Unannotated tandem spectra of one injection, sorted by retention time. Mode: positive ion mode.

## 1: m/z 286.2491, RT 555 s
286.252|100.0
268.263|15.1
86.060|4.7
269.267|4.0
100.076|1.4
230.211|0.6
104.071|0.6

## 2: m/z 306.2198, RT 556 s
306.221|100.0
85.101|1.9
145.122|1.9
135.080|1.2
180.138|1.0
289.180|0.9
288.267|0.9
233.189|0.8
81.070|0.6
109.101|0.6
95.086|0.6
133.101|0.5
107.085|0.5
119.086|0.5
271.169|0.5

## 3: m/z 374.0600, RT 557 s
98.984|100.0
174.992|23.8
333.167|20.9
252.997|12.7
176.989|11.8
251.000|6.8
329.005|6.2
311.079|4.9
334.171|4.7

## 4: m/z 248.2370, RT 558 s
248.237|100.0
175.058|6.1
189.073|5.0
161.042|3.2
203.089|2.0
231.119|1.1
124.087|1.0
125.091|0.9
107.073|0.7
202.081|0.7
120.081|0.6
121.088|0.5

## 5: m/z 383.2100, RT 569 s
209.117|100.0
237.112|93.1
238.115|16.5
210.121|15.5
293.174|13.3
153.055|8.4
191.107|8.3
181.050|8.0
383.212|6.6
111.044|5.1
327.143|4.9
219.102|4.0

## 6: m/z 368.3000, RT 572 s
89.060|100.0
133.086|73.8
239.149|62.4
350.284|30.0
351.278|19.1
209.117|12.8
177.112|12.4
237.111|10.5
240.153|8.3
151.097|7.7
327.191|5.6
90.063|5.1
195.120|5.0
295.153|4.8
134.089|4.7
351.216|4.2

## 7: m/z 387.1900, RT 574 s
331.130|100.0
175.016|66.3
332.134|21.3
275.067|16.2
83.049|15.7
231.079|9.4
101.060|7.1
176.019|5.4
227.047|4.7
297.121|4.2
370.311|4.0

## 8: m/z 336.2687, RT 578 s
336.268|100.0
127.036|0.9
180.099|0.6

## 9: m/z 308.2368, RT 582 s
308.237|100.0
165.091|15.3
291.159|3.7
207.102|3.2
267.178|2.2
235.096|2.1
263.167|1.5
193.122|1.2
221.117|0.9
207.137|0.9
193.086|0.7
97.065|0.6
268.181|0.6

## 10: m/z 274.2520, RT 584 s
274.252|100.0
175.058|1.7
201.074|0.9
215.089|0.9
161.042|0.8
95.086|0.7
133.101|0.5

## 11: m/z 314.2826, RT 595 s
314.283|100.0
149.060|16.2
296.294|5.3
105.034|2.8
297.297|1.5
225.043|1.2
223.064|0.8
100.076|0.8

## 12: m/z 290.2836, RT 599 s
290.284|100.0
203.089|1.6
172.956|1.1
134.096|0.7
135.104|0.7
273.185|0.6
189.074|0.6
241.195|0.6
121.088|0.5
231.138|0.5

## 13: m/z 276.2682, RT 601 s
276.268|100.0
165.055|78.9
147.044|60.4
221.117|40.2
203.107|16.0
189.073|14.2
203.089|10.7
175.058|7.2
217.105|6.3
259.169|4.4
161.042|4.3
83.086|3.4
177.073|3.2

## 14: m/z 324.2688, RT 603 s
210.121|100.0
238.116|87.2
209.117|53.7
237.112|35.5
270.142|19.6
239.118|14.3
211.123|13.8
294.178|9.8
153.055|7.3
154.058|5.8
192.110|5.6
111.044|5.3
269.138|5.0

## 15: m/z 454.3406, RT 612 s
185.154|100.0
186.157|13.5
103.076|6.2

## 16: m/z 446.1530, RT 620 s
318.240|100.0
319.244|26.8

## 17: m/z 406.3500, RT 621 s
406.347|100.0
130.159|11.2
131.163|1.2
81.070|0.7
95.085|0.7

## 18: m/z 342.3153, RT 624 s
342.316|100.0
163.075|69.9
105.034|55.9
163.112|3.2

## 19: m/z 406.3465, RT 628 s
406.347|100.0
365.136|52.6
366.139|20.3

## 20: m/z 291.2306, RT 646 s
85.065|100.0
291.227|53.6
113.060|38.7
255.210|35.6
273.222|22.3
199.148|20.9
135.117|17.9
95.086|17.1
256.214|12.8
109.101|11.3
93.070|9.0
147.117|8.5
231.210|8.2
149.132|7.8
185.132|7.7
215.179|7.5
171.116|7.4
121.101|7.4
133.101|7.2
107.085|6.9
81.070|6.8
161.132|6.7
133.065|6.7
145.101|6.6
175.148|6.2
173.133|6.1
274.224|6.1
165.091|6.1

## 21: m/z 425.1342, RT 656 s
357.147|100.0
358.151|26.6
219.175|11.3

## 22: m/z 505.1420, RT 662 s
377.230|100.0
505.142|39.0
171.138|36.7
378.233|30.4
85.065|16.6
239.125|6.2
163.074|5.3
123.080|4.2

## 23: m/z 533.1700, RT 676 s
405.261|100.0
533.173|48.8
317.208|33.6
406.265|30.8
85.065|18.1
267.156|12.3
111.117|9.8
318.212|9.0
107.085|4.8
167.107|4.6

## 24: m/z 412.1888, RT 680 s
371.163|100.0
233.190|64.8
372.166|24.9
234.194|12.8

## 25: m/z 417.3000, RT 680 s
185.115|100.0
417.298|78.5
186.118|8.6

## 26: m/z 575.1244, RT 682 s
371.163|100.0
372.166|25.0
439.151|20.3
440.154|6.6

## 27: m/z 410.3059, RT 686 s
410.306|100.0
107.967|3.5
369.224|1.4
90.977|1.1
371.164|0.9

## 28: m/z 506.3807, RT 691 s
371.163|100.0
506.383|28.0
439.150|7.8
90.977|4.9

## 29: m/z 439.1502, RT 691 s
371.163|100.0
372.166|29.5
87.044|17.7
281.211|7.6
399.201|7.6
193.123|4.9
90.977|4.1
309.205|4.1

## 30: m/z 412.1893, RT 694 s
371.163|100.0
372.166|26.8

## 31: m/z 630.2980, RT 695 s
502.387|100.0
503.391|39.2
90.977|15.7
470.360|14.7
158.964|11.2
226.952|10.2
630.299|6.0
471.362|5.8
357.068|5.7
371.164|5.2

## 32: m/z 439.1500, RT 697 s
371.163|100.0
372.166|27.7
87.044|13.1
399.201|6.2

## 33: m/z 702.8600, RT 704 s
226.952|100.0
158.964|46.2
90.977|34.9
362.926|19.3
87.044|5.2
294.938|5.2
227.956|4.6
430.913|4.3

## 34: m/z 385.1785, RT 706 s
385.179|100.0
107.967|5.8
90.977|1.6
147.014|1.4
181.949|1.1
175.926|1.0
172.883|0.9
197.899|0.9
269.845|0.8

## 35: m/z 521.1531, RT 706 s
385.179|100.0
386.182|26.8
453.164|7.1
90.977|4.5
87.044|4.4
486.391|4.2

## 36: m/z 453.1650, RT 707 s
385.179|100.0
386.182|29.2
371.162|6.8

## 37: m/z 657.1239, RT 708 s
385.179|100.0
453.166|33.6
386.181|23.6
90.977|8.7
454.170|7.5
158.964|6.3
226.950|5.3

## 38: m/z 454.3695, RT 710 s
454.365|100.0
386.182|82.7
387.177|43.3
413.211|10.7
90.977|10.0
372.165|8.1
82.945|7.5
413.264|5.9
385.177|4.6
80.948|3.4

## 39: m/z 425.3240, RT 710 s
385.178|100.0
425.324|89.0
253.177|7.4

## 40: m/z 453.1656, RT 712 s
385.179|100.0
413.265|36.7
386.182|26.9
371.163|11.6
301.140|4.3

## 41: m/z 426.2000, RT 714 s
385.178|100.0
386.182|28.8

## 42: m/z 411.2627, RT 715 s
375.287|100.0
371.163|97.1
376.291|32.2
107.967|21.5
343.132|8.7
183.099|7.4
90.977|7.1

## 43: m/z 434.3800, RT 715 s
199.169|100.0
162.998|36.0
434.381|15.5
200.172|14.9
230.984|12.1
90.977|9.4
171.138|9.3
185.153|9.3
367.189|7.6
170.154|5.2

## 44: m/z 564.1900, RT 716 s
310.310|100.0
282.279|88.9
281.294|33.8
309.326|31.2
327.335|23.1
299.306|16.3
163.075|13.7
209.117|11.5
119.085|8.8
107.967|8.1
90.977|4.8
158.964|4.5
105.033|4.1

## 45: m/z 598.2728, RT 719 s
470.361|100.0
471.364|43.8
598.273|26.1
226.952|10.4
166.123|8.2
90.977|6.7
158.964|6.5
85.065|6.3

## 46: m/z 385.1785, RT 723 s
385.179|100.0
107.967|9.4
147.014|4.1
90.977|4.0
91.928|2.1
283.779|2.1
80.948|1.8
83.899|1.7
107.845|1.7
333.397|1.7
303.981|1.7

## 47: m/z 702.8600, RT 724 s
226.952|100.0
158.964|50.4
90.977|38.1
362.927|22.9
294.938|6.0
430.914|4.8
227.956|4.8

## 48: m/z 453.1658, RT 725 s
385.179|100.0
371.163|31.7
386.181|27.3
90.977|11.0
413.268|10.6
413.210|9.8
80.948|9.4
372.167|8.7

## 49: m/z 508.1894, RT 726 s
237.079|100.0
238.080|22.6
372.165|11.7

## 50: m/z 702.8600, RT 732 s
226.952|100.0
158.964|56.8
90.977|39.7
362.927|20.4
294.938|6.4
227.956|4.5
430.914|4.0

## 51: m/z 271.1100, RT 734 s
135.003|100.0
230.140|80.8
231.124|31.2
162.998|26.9
254.248|16.9
148.087|12.9
189.114|7.0
124.087|5.6
90.977|5.1
213.114|4.9
184.889|4.9
225.108|4.6

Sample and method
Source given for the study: environmental samples
Acquired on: Q Exactive
Preparation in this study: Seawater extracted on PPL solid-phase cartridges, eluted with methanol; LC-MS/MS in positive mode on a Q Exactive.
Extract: PPL solid-phase extraction
Method: positive mode
Material: seawater dissolved organic matter
Data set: Marine DOM Hawaii K-Bay Survey
Keywords: DOM, K-Bay, Hawaii, Environmental Metabolomics
MassIVE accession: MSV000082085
